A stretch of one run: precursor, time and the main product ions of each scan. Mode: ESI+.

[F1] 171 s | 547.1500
295.060 : 61;
307.060 : 60;
325.070 : 71;
337.070 : 74;
349.070 : 70;
379.081 : 100;
391.080 : 72;
409.091 : 47;
493.113 : 48;
511.121 : 65

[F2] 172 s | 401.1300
194.048 : 5;
281.097 : 6;
295.113 : 16;
296.117 : 7;
326.089 : 8;
341.113 : 84;
342.116 : 21;
369.108 : 48;
370.111 : 14;
401.134 : 100

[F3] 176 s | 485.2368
127.040 : 1;
227.056 : 1;
271.047 : 3;
289.057 : 1;
399.234 : 4;
403.039 : 1;
423.243 : 1;
441.246 : 15;
442.249 : 5;
485.236 : 100

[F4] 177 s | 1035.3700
85.029 : 13;
299.055 : 48;
325.070 : 10;
329.065 : 12;
367.081 : 21;
395.076 : 42;
413.087 : 61;
414.090 : 14;
431.097 : 100;
432.100 : 26

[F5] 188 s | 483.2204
123.118 : 2;
202.109 : 2;
209.156 : 2;
219.177 : 2;
271.046 : 2;
397.218 : 9;
398.226 : 2;
439.229 : 24;
440.234 : 9;
483.220 : 100

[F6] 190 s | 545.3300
201.114 : 1;
207.067 : 1;
383.281 : 1;
545.329 : 100

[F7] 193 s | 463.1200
93.072 : 59;
107.087 : 75;
127.041 : 20;
135.119 : 100;
299.061 : 78;
329.066 : 24;
339.086 : 37;
367.081 : 27;
395.076 : 64;
413.087 : 46

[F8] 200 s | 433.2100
83.050 : 6;
111.045 : 15;
155.070 : 100;
156.076 : 12;
173.083 : 18;
217.111 : 16;
389.187 : 8;
433.216 : 38

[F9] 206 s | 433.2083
81.071 : 5;
83.050 : 7;
111.046 : 15;
155.070 : 100;
156.076 : 9;
173.081 : 17;
217.107 : 19;
379.086 : 4;
389.189 : 7;
433.207 : 36

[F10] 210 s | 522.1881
81.070 : 33;
127.041 : 8;
137.134 : 13;
191.055 : 8;
295.107 : 14;
339.097 : 11;
367.092 : 14;
369.109 : 9;
399.118 : 100;
400.122 : 29

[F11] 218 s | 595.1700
85.029 : 46;
287.055 : 46;
299.055 : 99;
329.065 : 29;
367.081 : 34;
395.076 : 83;
396.080 : 25;
413.086 : 100;
414.091 : 29;
431.097 : 71

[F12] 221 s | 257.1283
200.098 : 19;
201.142 : 16;
212.110 : 21;
212.201 : 38;
228.093 : 38;
229.098 : 59;
229.137 : 100;
230.140 : 13;
242.105 : 48;
243.110 : 11

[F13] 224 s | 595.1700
85.029 : 39;
287.054 : 43;
299.055 : 97;
329.064 : 22;
367.082 : 37;
395.076 : 74;
413.087 : 100;
414.090 : 27;
431.097 : 74;
449.107 : 23

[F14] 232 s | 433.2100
83.050 : 9;
111.046 : 16;
127.041 : 6;
129.056 : 7;
155.070 : 100;
156.074 : 14;
173.081 : 24;
217.107 : 14;
389.189 : 7;
433.207 : 34

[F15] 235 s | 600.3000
95.087 : 10;
168.084 : 13;
270.108 : 18;
282.152 : 45;
350.215 : 12;
368.226 : 14;
384.172 : 33;
385.176 : 16;
453.242 : 100;
454.245 : 37

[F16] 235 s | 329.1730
81.071 : 9;
95.087 : 7;
123.119 : 13;
143.096 : 5;
175.016 : 53;
202.110 : 8;
231.082 : 26;
271.131 : 50;
272.138 : 12;
329.172 : 100

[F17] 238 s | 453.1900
81.071 : 1;
125.097 : 2;
211.096 : 3;
267.123 : 3;
273.060 : 1;
315.037 : 5;
317.053 : 13;
413.275 : 1;
445.879 : 1;
453.188 : 100

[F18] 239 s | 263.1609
87.045 : 15;
158.081 : 100;
159.086 : 10;
172.097 : 20

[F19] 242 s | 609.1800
299.060 : 62;
303.054 : 36;
315.054 : 38;
339.053 : 15;
339.092 : 38;
367.081 : 50;
395.076 : 100;
396.086 : 26;
413.086 : 64;
431.097 : 56

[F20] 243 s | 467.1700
81.071 : 5;
133.066 : 6;
302.282 : 3;
311.365 : 4;
362.406 : 4;
383.146 : 3;
467.166 : 100

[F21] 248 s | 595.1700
85.030 : 34;
287.055 : 50;
299.055 : 83;
329.071 : 29;
353.072 : 26;
367.087 : 32;
395.076 : 79;
413.086 : 100;
414.098 : 27;
431.098 : 67

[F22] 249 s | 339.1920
81.071 : 12;
90.978 : 5;
95.087 : 7;
123.118 : 6;
130.941 : 5;
132.862 : 5;
149.098 : 6;
202.109 : 7;
219.921 : 5;
339.192 : 100

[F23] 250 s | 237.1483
89.061 : 11;
90.978 : 11;
95.087 : 11;
107.087 : 11;
109.103 : 11;
161.098 : 11;
178.124 : 16;
179.108 : 11;
213.925 : 12;
237.148 : 100

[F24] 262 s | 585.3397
81.071 : 11;
102.093 : 8;
123.118 : 36;
159.067 : 25;
202.107 : 18;
216.123 : 100;
217.126 : 15;
324.222 : 11;
371.218 : 24;
585.338 : 38

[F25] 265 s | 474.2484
100.077 : 5;
119.086 : 100;
120.091 : 12;
129.056 : 6;
133.065 : 49;
135.082 : 16;
147.067 : 15;
295.120 : 4;
439.323 : 12

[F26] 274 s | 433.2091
83.050 : 5;
111.044 : 16;
155.070 : 100;
156.074 : 10;
173.081 : 19;
217.107 : 13;
389.183 : 7;
403.103 : 21;
404.113 : 6;
433.215 : 34

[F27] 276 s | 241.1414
81.071 : 12;
87.045 : 40;
95.087 : 14;
172.099 : 41;
173.100 : 18;
200.241 : 13;
209.060 : 97;
210.066 : 15;
223.169 : 16;
241.141 : 100

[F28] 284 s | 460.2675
107.087 : 6;
119.087 : 100;
120.091 : 10;
133.067 : 7;
135.082 : 24;
230.252 : 56;
231.255 : 14;
391.155 : 5

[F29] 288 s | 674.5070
89.061 : 5;
97.066 : 4;
115.077 : 13;
117.091 : 100;
118.096 : 5;
175.133 : 41;
233.179 : 11;
447.354 : 5

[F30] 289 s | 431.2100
107.087 : 4;
111.046 : 5;
119.086 : 17;
129.055 : 5;
133.065 : 100;
134.068 : 11;
135.081 : 7;
151.076 : 5;
155.070 : 21;
173.081 : 5

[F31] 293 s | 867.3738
437.194 : 12;
453.167 : 100;
454.170 : 28;
455.168 : 6

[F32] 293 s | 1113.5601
119.087 : 4;
537.304 : 16;
538.317 : 4;
699.243 : 4;
699.356 : 100;
700.359 : 40;
701.361 : 6

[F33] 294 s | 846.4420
107.086 : 5;
119.086 : 100;
120.089 : 9;
135.081 : 28;
281.138 : 6;
415.212 : 17;
416.215 : 5

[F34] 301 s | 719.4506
81.071 : 3;
177.092 : 5;
184.073 : 36;
204.115 : 11;
243.139 : 4;
247.131 : 12;
397.238 : 4;
409.243 : 5;
507.319 : 7;
719.449 : 100

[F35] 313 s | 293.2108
81.070 : 100;
95.086 : 35;
105.070 : 30;
109.065 : 74;
119.086 : 33;
121.101 : 28;
133.101 : 39;
147.117 : 28;
275.200 : 74;
293.210 : 71

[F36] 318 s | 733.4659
86.097 : 9;
134.982 : 11;
184.073 : 92;
185.080 : 6;
204.112 : 18;
301.177 : 16;
521.323 : 10;
537.320 : 7;
621.485 : 11;
733.466 : 100

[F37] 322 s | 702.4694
86.097 : 8;
125.000 : 5;
184.073 : 100;
185.077 : 6;
227.200 : 10;
575.503 : 13;
605.423 : 12;
606.427 : 5

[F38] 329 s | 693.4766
81.071 : 1;
89.060 : 1;
93.071 : 1;
95.087 : 1;
109.103 : 1;
133.088 : 1;
163.114 : 1;
181.122 : 2;
184.073 : 10;
693.476 : 100

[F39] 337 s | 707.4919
86.097 : 4;
125.000 : 2;
134.982 : 4;
184.073 : 44;
185.077 : 2;
597.486 : 3;
707.492 : 100

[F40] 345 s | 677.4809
75.045 : 3;
81.071 : 1;
86.098 : 1;
93.071 : 1;
95.087 : 1;
119.087 : 1;
121.103 : 1;
181.122 : 1;
184.073 : 12;
677.480 : 100

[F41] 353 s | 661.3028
383.141 : 38;
439.203 : 62;
459.216 : 32;
473.234 : 63;
495.266 : 100;
515.244 : 31;
551.328 : 48;
575.265 : 57;
607.391 : 31;
661.302 : 46

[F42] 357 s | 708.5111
383.141 : 30;
439.203 : 56;
495.266 : 100;
496.269 : 43;
551.328 : 49;
552.332 : 26;
607.391 : 51;
608.394 : 29;
663.453 : 40;
664.457 : 26

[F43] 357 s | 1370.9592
383.140 : 19;
439.203 : 48;
495.266 : 100;
496.269 : 29;
551.328 : 51;
552.332 : 17;
607.391 : 46;
608.394 : 18;
663.453 : 70;
664.457 : 31

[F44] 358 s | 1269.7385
547.270 : 20;
548.273 : 8;
607.291 : 100;
608.294 : 39

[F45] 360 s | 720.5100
184.076 : 18;
383.147 : 23;
439.203 : 58;
495.265 : 100;
496.280 : 29;
504.411 : 9;
505.414 : 9;
551.331 : 58;
607.392 : 56;
663.453 : 43

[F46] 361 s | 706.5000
327.078 : 11;
383.140 : 31;
439.203 : 57;
495.266 : 100;
496.269 : 19;
551.328 : 52;
552.332 : 11;
607.391 : 56;
608.394 : 14;
663.453 : 43

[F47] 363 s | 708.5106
383.141 : 29;
439.203 : 55;
495.266 : 100;
496.269 : 44;
551.328 : 49;
552.332 : 27;
607.391 : 48;
608.394 : 28;
663.453 : 38;
664.457 : 25

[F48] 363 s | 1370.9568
383.140 : 19;
439.203 : 48;
495.266 : 100;
496.269 : 32;
551.328 : 52;
552.331 : 18;
607.391 : 53;
608.394 : 23;
663.453 : 87;
664.457 : 38

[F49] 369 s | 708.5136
383.140 : 25;
439.203 : 50;
495.266 : 100;
496.269 : 42;
551.328 : 49;
552.332 : 21;
607.391 : 45;
608.394 : 23;
663.453 : 35;
664.458 : 19

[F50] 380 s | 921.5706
497.255 : 100;
498.258 : 39;
570.283 : 23;
581.239 : 85;
582.244 : 59;
583.252 : 31;
599.267 : 25;
625.270 : 18;
643.273 : 39;
921.582 : 20

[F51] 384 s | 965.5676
267.113 : 100;
268.121 : 25;
279.113 : 60;
280.122 : 27;
283.143 : 29;
295.108 : 82;
327.098 : 61;
687.278 : 84;
688.268 : 35;
709.354 : 22

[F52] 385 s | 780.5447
81.070 : 5;
86.097 : 17;
95.086 : 4;
125.000 : 5;
146.982 : 15;
184.073 : 100;
185.077 : 6;
262.253 : 11;
597.486 : 6

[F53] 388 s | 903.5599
126.103 : 20;
409.209 : 12;
549.211 : 18;
550.215 : 14;
581.240 : 100;
582.244 : 67;
583.251 : 22;
625.268 : 21;
860.562 : 12;
861.569 : 11

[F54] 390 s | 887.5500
110.073 : 22;
112.087 : 47;
476.226 : 6;
548.248 : 8;
549.249 : 100;
550.253 : 39;
608.265 : 34;
609.269 : 99;
610.278 : 37;
887.558 : 49

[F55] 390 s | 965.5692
267.113 : 90;
268.122 : 18;
279.117 : 30;
283.144 : 20;
295.108 : 69;
327.097 : 41;
687.263 : 68;
688.267 : 42;
709.338 : 16;
965.583 : 100

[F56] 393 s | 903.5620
450.204 : 11;
549.213 : 23;
550.217 : 15;
581.239 : 100;
582.244 : 68;
583.251 : 29;
625.264 : 20;
860.539 : 10;
861.549 : 14;
903.560 : 10

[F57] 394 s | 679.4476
437.187 : 57;
493.250 : 100;
494.254 : 35;
495.265 : 48;
549.313 : 96;
550.316 : 43;
605.375 : 79;
606.379 : 36;
661.439 : 54;
662.441 : 37

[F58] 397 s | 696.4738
167.130 : 48;
383.141 : 40;
437.188 : 39;
439.203 : 51;
511.260 : 99;
512.264 : 40;
567.323 : 64;
623.386 : 100;
624.386 : 51;
679.448 : 63

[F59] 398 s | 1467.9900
105.001 : 8;
184.073 : 26;
405.144 : 4;
556.193 : 8;
629.229 : 4;
659.360 : 12;
681.344 : 18;
682.366 : 5;
937.585 : 100;
938.587 : 52

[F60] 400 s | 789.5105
95.087 : 3;
184.073 : 7;
483.301 : 3;
511.287 : 12;
512.289 : 4;
533.272 : 20;
534.273 : 5;
613.478 : 4;
614.480 : 3;
789.511 : 100

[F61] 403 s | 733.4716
81.071 : 29;
95.087 : 18;
109.103 : 13;
134.982 : 100;
184.073 : 36;
283.263 : 48;
599.516 : 13;
621.484 : 57;
622.489 : 37;
623.501 : 17

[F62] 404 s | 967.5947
85.030 : 4;
97.030 : 4;
127.040 : 5;
281.132 : 5;
283.268 : 9;
497.317 : 4;
687.367 : 12;
711.371 : 18;
712.368 : 4;
967.598 : 100

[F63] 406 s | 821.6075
81.071 : 4;
95.087 : 5;
109.103 : 3;
110.072 : 3;
121.102 : 3;
309.283 : 4;
335.258 : 3;
337.279 : 6;
617.519 : 3;
821.605 : 100

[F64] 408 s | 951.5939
87.046 : 6;
93.026 : 6;
95.087 : 7;
121.106 : 5;
527.235 : 8;
613.264 : 6;
681.355 : 13;
951.596 : 100

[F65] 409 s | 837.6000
85.077 : 100;
87.045 : 9;
87.093 : 24;
95.087 : 9;
107.087 : 12;
115.077 : 7;
313.278 : 28;
761.559 : 10;
819.591 : 10;
837.591 : 65

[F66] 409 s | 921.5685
497.255 : 94;
498.267 : 26;
553.227 : 20;
570.295 : 20;
581.241 : 100;
582.244 : 69;
583.255 : 37;
625.275 : 27;
642.280 : 29;
643.272 : 41

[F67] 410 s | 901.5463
535.244 : 18;
549.225 : 12;
563.228 : 89;
564.229 : 32;
581.239 : 33;
622.242 : 41;
623.248 : 100;
624.253 : 30;
625.276 : 14;
901.535 : 21

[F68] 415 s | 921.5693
497.254 : 100;
498.259 : 36;
581.239 : 81;
582.245 : 67;
583.250 : 32;
599.269 : 17;
600.268 : 16;
642.266 : 19;
643.275 : 35;
921.567 : 21

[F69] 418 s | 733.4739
81.070 : 24;
95.087 : 19;
109.103 : 12;
134.982 : 100;
184.073 : 52;
283.263 : 31;
599.516 : 14;
621.485 : 69;
622.489 : 43;
623.513 : 19

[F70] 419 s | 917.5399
561.214 : 36;
562.220 : 15;
579.223 : 100;
580.227 : 43;
593.238 : 18;
621.233 : 39;
622.237 : 20;
638.237 : 20;
639.245 : 75;
640.248 : 34

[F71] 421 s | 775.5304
81.071 : 6;
91.040 : 3;
93.071 : 4;
95.087 : 7;
109.102 : 4;
184.076 : 10;
497.307 : 16;
519.293 : 26;
520.296 : 10;
775.531 : 100

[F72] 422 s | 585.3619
312.180 : 7;
313.181 : 100;
314.184 : 19;
345.153 : 85;
346.156 : 20;
347.157 : 8;
585.362 : 10

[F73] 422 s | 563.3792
83.087 : 4;
85.103 : 12;
97.102 : 10;
102.985 : 47;
111.119 : 7;
120.996 : 100;
281.299 : 5

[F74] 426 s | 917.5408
561.213 : 22;
562.216 : 10;
579.223 : 100;
580.227 : 40;
593.254 : 7;
621.232 : 13;
638.239 : 13;
639.245 : 71;
640.247 : 30;
641.268 : 7

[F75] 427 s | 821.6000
81.071 : 3;
87.046 : 4;
195.005 : 3;
338.156 : 3;
656.555 : 3;
755.473 : 3;
766.652 : 3;
803.608 : 9;
804.607 : 8;
821.602 : 100

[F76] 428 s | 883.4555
270.986 : 25;
323.196 : 18;
329.028 : 39;
453.368 : 15;
547.234 : 83;
579.271 : 10;
605.236 : 96;
606.241 : 41;
607.254 : 61;
883.460 : 100

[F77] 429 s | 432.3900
155.070 : 9;
164.083 : 32;
165.091 : 100;
166.094 : 60;
167.097 : 13;
205.122 : 7;
206.126 : 8;
432.387 : 47

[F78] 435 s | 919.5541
267.149 : 64;
268.152 : 15;
581.249 : 10;
597.246 : 9;
598.241 : 21;
599.245 : 12;
609.230 : 13;
623.249 : 14;
641.260 : 100;
642.265 : 41

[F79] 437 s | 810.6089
83.087 : 1;
85.102 : 2;
86.098 : 4;
95.087 : 3;
109.102 : 1;
184.073 : 33;
313.273 : 16;
539.299 : 1;
551.514 : 3;
810.606 : 100

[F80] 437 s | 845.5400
81.071 : 14;
95.086 : 14;
262.253 : 25;
280.268 : 23;
497.308 : 13;
521.311 : 16;
664.622 : 27;
665.629 : 30;
777.548 : 100;
778.550 : 57

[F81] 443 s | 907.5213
495.167 : 31;
496.170 : 33;
541.210 : 19;
553.221 : 27;
569.203 : 100;
570.206 : 59;
597.197 : 21;
628.216 : 70;
629.221 : 97;
630.220 : 49

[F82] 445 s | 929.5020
574.182 : 63;
575.188 : 100;
576.191 : 43;
577.188 : 13;
591.185 : 23;
592.187 : 13;
651.206 : 51;
652.207 : 28;
792.591 : 13;
793.599 : 17

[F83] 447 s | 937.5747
313.273 : 60;
314.278 : 27;
339.289 : 43;
340.293 : 18;
551.205 : 32;
577.518 : 30;
578.523 : 26;
659.374 : 23;
681.346 : 18;
937.584 : 100

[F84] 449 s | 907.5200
495.166 : 31;
496.169 : 28;
553.221 : 35;
569.203 : 94;
570.205 : 52;
571.205 : 16;
597.197 : 19;
628.216 : 73;
629.221 : 100;
630.221 : 54

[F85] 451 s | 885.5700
475.212 : 14;
533.260 : 14;
547.234 : 89;
548.237 : 36;
579.260 : 14;
593.278 : 15;
605.237 : 12;
606.242 : 17;
607.254 : 100;
608.259 : 59

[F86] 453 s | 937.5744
97.030 : 12;
313.273 : 33;
314.282 : 18;
339.290 : 32;
551.205 : 28;
577.522 : 16;
659.260 : 18;
659.375 : 20;
681.343 : 21;
937.584 : 100

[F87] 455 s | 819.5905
295.131 : 22;
313.217 : 9;
363.200 : 11;
463.291 : 12;
583.388 : 13;
774.587 : 23;
801.578 : 42;
802.584 : 31;
803.597 : 9;
819.591 : 100

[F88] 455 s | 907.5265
496.180 : 9;
525.235 : 8;
553.221 : 100;
554.225 : 41;
555.237 : 9;
569.202 : 30;
570.204 : 15;
628.214 : 23;
629.228 : 48;
630.226 : 25

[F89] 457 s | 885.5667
475.211 : 8;
519.244 : 8;
547.234 : 70;
548.237 : 28;
549.246 : 8;
579.251 : 10;
606.245 : 14;
607.254 : 100;
608.259 : 48;
609.265 : 9

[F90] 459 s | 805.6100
81.071 : 12;
86.097 : 31;
95.087 : 11;
146.982 : 78;
184.074 : 29;
623.501 : 47;
624.514 : 11;
747.494 : 26;
748.509 : 10;
805.608 : 100

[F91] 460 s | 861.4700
270.986 : 21;
329.027 : 32;
583.252 : 44;
605.236 : 39;
635.463 : 40;
636.467 : 21;
637.479 : 43;
792.591 : 28;
793.601 : 27;
861.476 : 100

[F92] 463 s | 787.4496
86.097 : 10;
125.000 : 6;
184.073 : 100;
185.077 : 11;
198.974 : 40;
787.451 : 13

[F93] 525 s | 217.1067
83.051 : 11;
87.046 : 13;
111.044 : 21;
155.070 : 50;
157.026 : 25;
158.083 : 28;
173.081 : 30;
194.944 : 100;
195.947 : 14;
217.106 : 59

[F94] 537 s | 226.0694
90.977 : 59;
155.976 : 10;
158.081 : 100;
159.086 : 10;
163.943 : 18;
165.044 : 12;
170.082 : 8;
181.953 : 6;
184.972 : 14;
208.063 : 11

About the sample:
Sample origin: Zea mays
Instrument: Q-Exactive
Method: Q-Exactive LC-MS/MS
Health: infected
Project: 3D-Maize I
Keywords: Maize, Metabolomics, LC-MS/MS
MassIVE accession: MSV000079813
